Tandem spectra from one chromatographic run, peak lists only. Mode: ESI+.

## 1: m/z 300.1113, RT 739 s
HIGH [>33%] at m/z 300.1111.
MID [8-33%] at m/z 130.0658, 272.1172.
LOW [<8%] at m/z 103.0485, 105.0584, 115.0500, 116.0491, 129.0504, 131.0670, 132.0959, 143.0604, 144.0666, 221.0224, 225.0529, 255.0926, 271.1221, 282.0955, 283.0988, 284.1301, 285.1326, 286.1264, 298.1673.

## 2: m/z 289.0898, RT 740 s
HIGH [>33%] at m/z 106.0659, 116.0500, 289.0926.
MID [8-33%] at m/z 67.9423, 95.0822, 107.0838, 108.0374, 109.0541, 110.0575, 117.0511, 118.0480, 119.0895, 132.9729, 134.0627, 136.0758, 162.0522, 172.0367, 269.1857, 270.2173, 272.2023, 273.0944, 287.1479.

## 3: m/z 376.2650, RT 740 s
HIGH [>33%] at m/z 340.2454.
MID [8-33%] at m/z 95.0805, 106.0541, 111.0405, 119.0840, 120.0701, 247.0764, 284.1871, 294.2333, 295.1924, 322.2404, 323.2311, 329.1131, 331.1102, 333.1125, 341.2483, 343.1023, 356.2569, 358.2561, 359.1266, 374.1221.
LOW [<8%] at m/z 289.1207.

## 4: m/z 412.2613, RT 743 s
HIGH [>33%] at m/z 412.2645.
MID [8-33%] at m/z 350.2642, 394.2487, 410.3004.
LOW [<8%] at m/z 98.0879, 102.0513, 107.0798, 256.1529, 270.0979, 274.1600, 278.0941, 283.1005, 286.1277, 293.2017, 311.2033, 351.2660, 364.1542, 365.2090, 378.2632, 395.2560, 396.3260, 410.1341.

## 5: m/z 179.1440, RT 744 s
HIGH [>33%] at m/z 91.0458, 92.0528, 94.0608, 97.0624, 121.0659.
MID [8-33%] at m/z 133.0741, 136.9996.

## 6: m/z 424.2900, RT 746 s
HIGH [>33%] at m/z 424.2893.
MID [8-33%] at m/z 130.0603, 134.0946, 298.1599, 369.2327, 404.1764, 405.1592, 405.2415, 406.3017, 407.2829, 422.2489.
LOW [<8%] at m/z 117.0660, 119.0843, 267.0820, 272.2079, 291.1337, 292.1830, 310.1318, 338.1590, 352.1967, 353.2204, 388.2725.

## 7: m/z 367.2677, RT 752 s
HIGH [>33%] at m/z 105.0642, 263.0702, 281.0946, 305.2217, 309.0841, 322.0800, 327.0916, 331.1573, 348.2380, 365.1795.
MID [8-33%] at m/z 89.0062, 93.0592, 111.0413, 112.0691, 120.0804, 130.0617, 273.1151, 303.0398, 320.1581, 325.1400, 348.0951, 349.1859.

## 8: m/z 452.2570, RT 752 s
HIGH [>33%] at m/z 452.2609.
MID [8-33%] at m/z 130.0673, 390.2528, 434.2440, 436.2135, 450.2244.
LOW [<8%] at m/z 123.0962, 129.0602, 274.0920, 282.1107, 291.1152, 294.1484, 296.1012, 297.1532, 300.0954, 303.0935, 307.1208, 334.1252, 348.0933, 418.2404, 432.1974, 434.1376.

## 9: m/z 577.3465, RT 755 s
HIGH [>33%] at m/z 123.0783, 281.1064, 559.3283.
MID [8-33%] at m/z 110.0683, 111.0773, 122.0689, 283.0968, 291.1086, 303.0724, 319.1100, 333.1112, 363.1592, 372.1674, 397.2933, 401.1393, 415.0934, 442.1710, 448.1459, 478.2313, 560.3359, 561.3051, 574.2659.

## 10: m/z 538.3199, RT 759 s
HIGH [>33%] at m/z 538.3197.
MID [8-33%] at m/z 281.1686, 283.1774, 536.2126.
LOW [<8%] at m/z 120.0638, 130.0667, 169.0746, 264.0967, 271.0862, 273.0977, 279.1454, 282.1334, 305.1134, 314.0710, 327.1221, 352.1377, 353.1456, 407.0883, 507.1653, 519.2429, 523.3094, 535.2288.

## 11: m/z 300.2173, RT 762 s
HIGH [>33%] at m/z 94.0588, 108.0558, 116.0623, 120.0624, 130.0585, 140.0426, 167.0541, 254.0885, 282.0866, 283.0952.
MID [8-33%] at m/z 109.0252, 115.0698, 119.0877, 121.0640, 129.0493, 134.0575, 144.9809, 255.1291, 256.0960, 272.1140, 281.1945, 298.1398.

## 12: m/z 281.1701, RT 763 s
HIGH [>33%] at m/z 281.1701.
MID [8-33%] at m/z 102.0388, 104.0410, 105.0613, 108.0839, 112.0174, 121.0507, 128.0470, 129.0636, 153.0189, 250.0657, 254.1003, 259.0795, 264.1086, 265.1451, 266.1630, 267.0974, 279.0854.
LOW [<8%] at m/z 103.0478, 110.0223, 114.0802, 134.0585.

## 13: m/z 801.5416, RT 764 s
HIGH [>33%] at m/z 412.2646, 413.2690.
MID [8-33%] at m/z 300.2231, 349.1862, 350.2712, 390.2916, 394.2383, 396.2326, 400.3067, 411.2264, 414.2634, 468.2000, 486.2313.
LOW [<8%] at m/z 142.0414, 381.1587, 382.1963, 384.1792, 412.0647, 412.4160, 415.2259, 452.2513, 511.5195.

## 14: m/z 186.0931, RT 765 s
HIGH [>33%] at m/z 102.0441, 103.0425, 129.0527.
MID [8-33%] at m/z 105.0622, 115.0532, 116.0586, 128.0443, 130.0552, 133.0502, 143.0753, 158.0898.
LOW [<8%] at m/z 97.0038, 97.0557, 104.0605, 110.9879, 112.0431, 120.1431, 131.0727, 134.0527, 138.0573, 144.0794, 178.1054.

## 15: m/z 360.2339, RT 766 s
HIGH [>33%] at m/z 102.0513, 120.0638, 291.1895, 324.2165, 342.2301, 358.1730.
MID [8-33%] at m/z 95.0854, 95.9850, 105.0728, 121.0928, 130.0574, 279.2152, 281.2152, 296.2193, 297.1675, 298.2482, 307.1879, 325.2097, 327.2091, 342.0712, 343.2153, 344.2431.

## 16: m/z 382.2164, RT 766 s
HIGH [>33%] at m/z 117.0874, 367.2630, 382.2116.
MID [8-33%] at m/z 99.0752, 106.0499, 107.0750, 127.0682, 130.0636, 159.0697, 255.0803, 266.1121, 273.1787, 303.1531, 320.2236, 346.1625, 365.1812, 366.2497, 380.1434.
LOW [<8%] at m/z 320.1273, 325.0733, 334.1440, 364.1603.

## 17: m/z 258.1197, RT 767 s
HIGH [>33%] at m/z 113.0267, 126.0344.
MID [8-33%] at m/z 95.0626, 99.0245, 109.0907, 112.0182, 144.0426.
LOW [<8%] at m/z 91.0528, 92.0485, 93.0679, 97.0575, 103.0786, 104.0494, 110.9856, 115.0238, 115.0669, 116.0405, 117.0956, 118.0829, 122.0491, 131.0777, 228.2712.

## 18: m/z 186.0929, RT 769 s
HIGH [>33%] at m/z 102.0439.
MID [8-33%] at m/z 103.0492, 115.0525, 116.0514, 128.0469, 129.0533, 130.0598, 133.0487, 143.0742, 158.0988.
LOW [<8%] at m/z 99.0227, 102.1321, 104.0671, 105.0639, 106.0556, 108.0635, 114.9911, 126.0988, 142.0626, 145.0319, 159.1248, 161.0461.

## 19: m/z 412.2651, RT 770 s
HIGH [>33%] at m/z 412.2650.
MID [8-33%] at m/z 350.2616, 410.2444.
LOW [<8%] at m/z 98.0965, 130.0614, 275.1998, 284.1269, 291.1938, 293.2044, 295.0602, 309.1968, 325.1332, 326.1275, 348.2383, 364.2393, 368.2278, 376.2408, 392.2281, 393.2445, 394.2581, 395.2545, 396.2763.

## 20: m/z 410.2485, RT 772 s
HIGH [>33%] at m/z 410.2451.
MID [8-33%] at m/z 350.2611, 392.2426, 394.2491.
LOW [<8%] at m/z 105.0679, 128.0425, 255.2109, 282.1070, 291.1839, 293.2101, 295.0551, 308.1511, 310.2042, 325.1273, 348.2506, 349.2456, 350.3733, 366.2167, 374.2151, 376.2375, 393.2347, 408.2543.

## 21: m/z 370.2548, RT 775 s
HIGH [>33%] at m/z 102.0516, 120.0653, 324.2594, 352.2456, 353.2496, 354.2554.
MID [8-33%] at m/z 105.0667, 109.0147, 109.0969, 130.0621, 134.1013, 137.0645, 268.0995, 282.1071, 296.1155, 306.2359, 308.2510, 322.1189, 336.2333, 350.1997, 354.1443, 368.2063.

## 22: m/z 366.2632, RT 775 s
HIGH [>33%] at m/z 277.2137, 320.2631, 322.1469, 348.2343, 350.1458, 364.2067.
MID [8-33%] at m/z 90.0392, 91.0630, 105.0412, 107.0451, 130.0694, 145.0401, 150.0781, 266.0858, 279.2172, 284.0937, 295.2122, 315.6961, 331.2058, 338.1215, 350.2576, 352.1281.

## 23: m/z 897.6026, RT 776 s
HIGH [>33%] at m/z 370.1112, 372.2776, 384.2283, 387.2227, 388.2555, 394.3430, 398.3497, 416.1734, 427.0997, 452.2493, 460.1402, 468.2401, 478.1074, 478.2003, 482.2611, 498.3031, 574.3671, 592.2321.
MID [8-33%] at m/z 111.0711, 295.0764, 399.3588, 490.3057.

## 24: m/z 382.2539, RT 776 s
HIGH [>33%] at m/z 382.2515.
MID [8-33%] at m/z 277.2115, 285.1008, 320.2517, 330.1906, 364.2395, 367.2555.
LOW [<8%] at m/z 107.0820, 116.0299, 132.0725, 153.0640, 268.1305, 275.1100, 284.1208, 291.2066, 297.1337, 319.2411, 336.2282, 347.1614, 363.1994, 380.1083, 380.3317.

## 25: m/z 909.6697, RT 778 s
HIGH [>33%] at m/z 398.3390, 399.3418, 400.3458.
LOW [<8%] at m/z 401.3462.

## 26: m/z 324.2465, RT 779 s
HIGH [>33%] at m/z 94.0593, 95.0800, 102.0467, 108.0449, 111.0541, 113.0249, 126.0576, 157.0677, 261.0481, 278.1859, 294.1387, 296.2410, 299.1089, 303.1373, 304.1751, 305.1153, 306.1244, 307.1768, 308.1914, 311.1061, 322.2234.
MID [8-33%] at m/z 121.0946.

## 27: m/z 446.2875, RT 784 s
HIGH [>33%] at m/z 105.0539, 118.0804, 199.1389, 288.1444, 300.0749, 303.1116, 318.2322, 334.1143, 335.2408, 345.1014, 364.2436, 371.0971, 384.1312, 398.3403, 402.1581, 410.2964, 412.2967, 428.1762, 428.2710, 431.1079, 438.6647, 444.3265.

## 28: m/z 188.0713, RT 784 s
HIGH [>33%] at m/z 102.0436, 117.0551, 129.0537.
MID [8-33%] at m/z 103.0486, 104.0450, 128.0460, 130.0593.
LOW [<8%] at m/z 89.0349, 90.0408, 91.0431, 101.0570, 101.9363, 118.0633, 119.0549, 131.0591, 133.0448, 142.0634, 145.0522, 146.0539, 147.0594, 160.0728, 173.8257.

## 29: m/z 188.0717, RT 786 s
HIGH [>33%] at m/z 102.0425, 117.0543, 129.0543.
MID [8-33%] at m/z 103.0452, 128.0459, 130.0652, 160.0747, 188.0730.
LOW [<8%] at m/z 89.0318, 90.0358, 91.0467, 101.0379, 104.0513, 105.0576, 115.0520, 118.0545, 127.0424, 131.0650, 133.0470, 134.0524, 145.0550, 161.0615.

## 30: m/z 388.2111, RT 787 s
HIGH [>33%] at m/z 354.2629, 388.2105.
MID [8-33%] at m/z 102.0506, 120.0617, 336.2567, 352.2514, 370.2579.
LOW [<8%] at m/z 91.0533, 97.0589, 103.0496, 112.0330, 277.1381, 278.0973, 286.1142, 291.1653, 325.1564, 335.2287, 337.2195, 350.2330, 351.2274, 372.1541, 386.2120.

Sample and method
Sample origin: Bacteria (unidentified marine isolate)
Mass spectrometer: micrOTOF-Q II
Method: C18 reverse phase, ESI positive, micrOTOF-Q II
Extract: ethyl acetate
Medium: A1 liquid medium
Material: bacterial culture extract
Insecticidal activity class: C
Dataset: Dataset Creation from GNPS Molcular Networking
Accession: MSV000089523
